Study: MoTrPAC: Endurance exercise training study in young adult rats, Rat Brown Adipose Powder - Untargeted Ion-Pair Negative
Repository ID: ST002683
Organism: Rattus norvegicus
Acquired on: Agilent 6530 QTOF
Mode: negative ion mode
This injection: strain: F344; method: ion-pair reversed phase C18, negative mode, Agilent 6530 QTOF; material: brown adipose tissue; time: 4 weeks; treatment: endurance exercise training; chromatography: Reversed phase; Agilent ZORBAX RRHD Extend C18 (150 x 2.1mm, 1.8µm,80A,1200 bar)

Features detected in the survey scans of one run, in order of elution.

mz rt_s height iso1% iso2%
349.044 499 3.1e3 - -
124.984 501 2.7e3 - -
356.104 502 2.4e3 - -
434.073 503 6.2e3 - -
134.047 503 3.3e3 - -
143.991 504 5.5e3 - -
299.006 504 4.4e3 - -
358.198 504 2.6e3 - -
116.929 504 2.5e3 - -
354.134 505 3.1e3 - -
301.980 505 2.6e3 - -
59.014 506 4.7e3 - -
141.017 507 4.1e3 - -
222.952 507 2.9e3 - -
326.193 507 2.5e3 - -
217.003 508 9.4e3 13 -
420.042 508 6.6e3 - -
417.068 508 3.5e3 - -
234.976 508 3.4e3 - -
669.120 508 3.3e3 - -
211.001 509 7.1e3 - -
321.049 509 5.4e3 - -
273.997 509 3.1e3 - -
680.113 511 9.9e3 32 -
1027.175 511 8.0e3 - -
513.036 511 6.6e3 19 -
1029.190 511 6.3e3 - -
668.113 511 4.2e3 - -
670.092 511 3.1e3 - -
532.044 511 2.4e3 - -
1085.148 512 1.1e4 - -
504.045 512 8.8e3 23 -
368.038 512 8.8e3 14 -
791.088 512 7.3e3 33 -
461.996 512 5.8e3 26 52
1073.155 512 5.7e3 74 -
1096.101 512 5.2e3 - -
707.135 512 4.9e3 - -
1081.138 512 3.7e3 - -
282.103 512 3.6e3 - -
464.975 512 3.3e3 - -
606.086 512 2.9e3 - -
360.072 512 2.8e3 - -
897.117 512 2.7e3 - -
1055.201 513 1.0e4 - -
59.959 513 8.6e3 - -
361.074 513 8.2e3 - -
1059.157 513 5.2e3 108 -
59.880 513 4.4e3 - -
60.117 513 4.3e3 - -
885.625 513 4.1e3 97 -
63.454 513 4.1e3 - -
60.010 513 3.9e3 - -
60.038 513 3.6e3 - -
61.115 513 3.6e3 - -
666.108 513 3.3e3 - -
79.267 513 3.3e3 - -
899.624 513 3.2e3 86 -
61.221 513 2.7e3 - -
63.373 513 2.6e3 - -
89.744 513 2.5e3 - -
672.127 513 2.5e3 - -
63.293 513 2.4e3 - -
63.615 513 2.3e3 - -
61.776 513 2.3e3 - -
303.081 514 1.2e4 16 -
1062.666 514 9.4e3 26 -
78.960 514 8.8e3 - -
793.045 514 8.5e3 - -
300.107 514 6.7e3 - -
96.970 514 5.4e3 - -
443.986 514 4.7e3 - -
1070.148 514 4.7e3 74 -
507.020 514 4.3e3 25 -
59.801 514 4.0e3 - -
61.696 514 3.8e3 - -
1140.107 514 3.4e3 62 34
61.062 514 3.3e3 - -
61.616 514 3.2e3 - -
1098.099 514 3.2e3 34 -
459.195 514 3.1e3 - -
889.132 514 3.1e3 - -
61.168 514 3.0e3 - -
79.208 514 2.9e3 - -
62.333 514 2.8e3 - -
316.074 514 2.5e3 - -
134.048 514 2.5e3 - -
80.686 514 2.3e3 - -
89.649 514 2.3e3 - -
79.329 514 2.3e3 - -
376.094 514 2.3e3 - -
896.616 515 3.9e3 28 -
433.038 515 3.5e3 - -
1160.140 515 3.1e3 44 -
146.083 515 2.5e3 - -
1081.640 515 2.4e3 79 -
325.108 516 8.3e3 - -
794.060 516 8.3e3 32 -
1079.136 516 6.4e3 46 -
731.076 516 5.0e3 34 -
